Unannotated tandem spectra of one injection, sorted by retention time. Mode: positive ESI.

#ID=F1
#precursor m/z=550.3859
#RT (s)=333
86.065 <6>
104.079 <35>
116.042 <3>
124.972 <4>
137.029 <3>
176.048 <3>
184.053 <100>
185.057 <5>
258.098 <3>
339.283 <6>
367.313 <3>
380.305 <3>
381.310 <5>
408.270 <3>
532.368 <5>
533.376 <3>
547.333 <3>
550.386 <24>

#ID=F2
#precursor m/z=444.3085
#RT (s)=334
70.032 <4>
73.990 <4>
89.012 <4>
116.043 <6>
163.020 <4>
170.096 <2>
180.048 <23>
304.289 <4>
334.302 <15>
335.304 <4>
380.308 <100>
381.311 <24>
382.315 <3>

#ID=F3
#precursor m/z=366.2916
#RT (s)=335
79.026 <3>
81.037 <5>
83.055 <9>
86.028 <12>
87.014 <7>
93.040 <3>
95.055 <5>
106.022 <25>
107.060 <3>
109.077 <4>
131.059 <5>
133.076 <3>
135.090 <7>
149.106 <3>
309.268 <100>
310.270 <17>
324.316 <4>
352.275 <4>

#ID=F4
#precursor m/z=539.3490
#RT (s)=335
102.008 <10>
121.074 <5>
131.038 <12>
132.022 <17>
142.062 <7>
149.050 <100>
150.053 <8>
184.076 <6>
261.112 <23>
261.207 <8>
290.236 <7>
315.222 <10>
332.248 <29>
333.251 <8>
409.281 <44>
410.284 <11>
521.337 <47>
522.341 <16>

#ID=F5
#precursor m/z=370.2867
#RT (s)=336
83.053 <3>
135.093 <3>
294.268 <6>
309.267 <100>
310.270 <20>
311.274 <3>
322.264 <11>
323.266 <3>
368.343 <6>

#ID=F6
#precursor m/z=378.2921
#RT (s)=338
72.047 <100>
79.022 <15>
81.037 <12>
93.040 <20>
95.055 <17>
105.040 <12>
107.057 <19>
109.074 <10>
118.059 <99>
119.060 <13>
121.074 <18>
131.059 <13>
133.074 <8>
135.091 <13>
145.078 <13>
147.094 <9>
149.109 <9>
261.206 <13>

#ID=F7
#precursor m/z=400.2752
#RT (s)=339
110.980 <15>
128.992 <100>
134.976 <5>
138.978 <44>
140.042 <7>
156.994 <6>
185.060 <39>
282.263 <5>
343.204 <16>
398.253 <9>
400.274 <93>

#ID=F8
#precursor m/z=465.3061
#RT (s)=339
81.039 <4>
120.939 <4>
128.993 <6>
130.039 <6>
132.056 <8>
143.063 <7>
144.059 <5>
146.035 <28>
158.094 <4>
159.069 <34>
184.061 <5>
185.113 <5>
188.050 <100>
189.053 <23>
205.076 <6>
431.305 <5>
451.310 <5>
463.273 <14>

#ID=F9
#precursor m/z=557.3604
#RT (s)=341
84.013 <12>
118.041 <79>
130.024 <78>
131.027 <9>
132.004 <7>
145.008 <9>
147.024 <22>
164.052 <100>
181.075 <8>
182.060 <59>
184.060 <13>
229.083 <8>
230.068 <56>
265.237 <12>
275.092 <34>
276.077 <11>
282.267 <21>
293.105 <39>

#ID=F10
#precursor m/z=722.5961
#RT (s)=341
144.078 <2>
184.052 <1>
236.132 <10>
237.137 <1>
367.257 <1>
442.343 <4>
443.351 <1>
460.359 <31>
461.361 <9>
462.363 <1>
480.362 <3>
481.360 <1>
489.346 <1>
498.376 <14>
499.377 <5>
500.389 <1>
661.296 <1>
722.595 <100>

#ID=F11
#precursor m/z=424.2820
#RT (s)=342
70.031 <10>
93.040 <6>
95.055 <4>
105.041 <4>
107.057 <5>
116.044 <8>
118.041 <85>
119.044 <6>
121.074 <6>
133.076 <4>
147.023 <82>
148.027 <7>
164.051 <100>
165.054 <7>
261.206 <4>
330.269 <8>
376.276 <44>
377.279 <12>

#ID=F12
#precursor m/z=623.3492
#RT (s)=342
142.062 <5>
159.036 <8>
175.032 <6>
183.021 <8>
184.076 <12>
243.101 <9>
261.112 <72>
262.114 <9>
265.240 <5>
359.094 <14>
455.986 <6>
475.988 <6>
477.986 <10>
525.370 <100>
526.372 <34>
527.371 <10>
540.004 <29>
558.015 <9>

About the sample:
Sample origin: Amanita pachycolea
Mass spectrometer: impact HD
Study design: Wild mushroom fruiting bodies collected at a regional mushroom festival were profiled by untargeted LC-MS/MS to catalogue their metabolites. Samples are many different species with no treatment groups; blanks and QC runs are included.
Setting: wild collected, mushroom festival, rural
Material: mushroom fruiting body tissue
Extract: methanol
Title: Mount Pisgah Mushrooms 2019 Samples
Accession: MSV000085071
